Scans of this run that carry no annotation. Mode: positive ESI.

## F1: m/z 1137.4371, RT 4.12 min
(59.0641, 3);
(195.0360, 10);
(253.0892, 30);
(907.3359, 2);
(943.4204, 100);
(1079.3662, 2);
(1079.4147, 5);
(1137.4517, 21)

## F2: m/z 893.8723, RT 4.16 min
(503.4550, 74);
(649.2153, 2);
(689.2438, 2);
(767.2827, 9);
(807.3159, 6);
(885.3643, 100);
(893.8788, 4)

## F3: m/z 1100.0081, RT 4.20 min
(104.1075, 10);
(767.2752, 14);
(885.3516, 70);
(885.3776, 43);
(887.3681, 10);
(902.4024, 13);
(905.7556, 10);
(905.7782, 27);
(907.3151, 33);
(907.3468, 100);
(907.3702, 37);
(908.3290, 20);
(1017.5906, 11);
(1037.7506, 19)

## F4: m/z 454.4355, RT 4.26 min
(59.0625, 44);
(89.0601, 6);
(149.0239, 24);
(217.0125, 7);
(218.0225, 9);
(260.0706, 20);
(265.2525, 6);
(339.2861, 16);
(413.2682, 100);
(419.2439, 12);
(419.3841, 18);
(437.3426, 7);
(437.3974, 6);
(454.4403, 55)

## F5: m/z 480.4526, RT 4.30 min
(59.0626, 35);
(207.0342, 18);
(223.0592, 48);
(267.0028, 24);
(281.0541, 100);
(297.0858, 55);
(299.0672, 45);
(339.2930, 56);
(355.0684, 43);
(371.0960, 36);
(427.3988, 17);
(445.3609, 31);
(463.1249, 60);
(480.4499, 57)

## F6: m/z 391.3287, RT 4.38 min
(57.0741, 2);
(71.0866, 3);
(113.1339, 2);
(116.9682, 2);
(123.1168, 4);
(149.0228, 100);
(167.0345, 12);
(195.0367, 4);
(196.0400, 3);
(197.0424, 4);
(279.1598, 6);
(391.3317, 31)

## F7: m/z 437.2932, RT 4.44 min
(59.0616, 9);
(256.1440, 8);
(256.9641, 24);
(314.9764, 7);
(316.9859, 2);
(377.2679, 100);
(395.2773, 35);
(437.2891, 8)

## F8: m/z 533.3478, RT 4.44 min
(58.0734, 20);
(123.1209, 7);
(195.0308, 100);
(390.9704, 39);
(441.9808, 82);
(460.4118, 63)

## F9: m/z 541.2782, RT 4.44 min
(104.9940, 6);
(209.0281, 15);
(223.0684, 36);
(224.0648, 33);
(225.0588, 24);
(281.0517, 10);
(284.0502, 10);
(302.0521, 10);
(347.2636, 4);
(377.2811, 12);
(383.2907, 32);
(395.2831, 20);
(524.1211, 32);
(541.2788, 100)

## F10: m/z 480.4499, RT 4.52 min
(143.1205, 9);
(149.0435, 6);
(223.0621, 12);
(281.0502, 9);
(283.0492, 9);
(299.0533, 9);
(355.0783, 7);
(360.3197, 44);
(379.8879, 5);
(394.3069, 5);
(420.3295, 100);
(422.3204, 8);
(438.3267, 19);
(463.1298, 8)

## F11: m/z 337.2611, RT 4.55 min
(59.0636, 11);
(201.0590, 10);
(216.9494, 5);
(234.9515, 22);
(279.0988, 100)

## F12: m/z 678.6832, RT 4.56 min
(303.3039, 3);
(304.3084, 7);
(305.3100, 3);
(306.3154, 2);
(321.3141, 4);
(322.3212, 13);
(323.3229, 11);
(324.3255, 4);
(338.3419, 36);
(339.3459, 100);
(340.3481, 87);
(341.0930, 6);
(341.3517, 28);
(678.6825, 78)

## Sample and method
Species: Mus musculus
Run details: material: Sciatic Nerve; health: diabetic; method: positive ion mode; genotype: db/db diabetic
Project: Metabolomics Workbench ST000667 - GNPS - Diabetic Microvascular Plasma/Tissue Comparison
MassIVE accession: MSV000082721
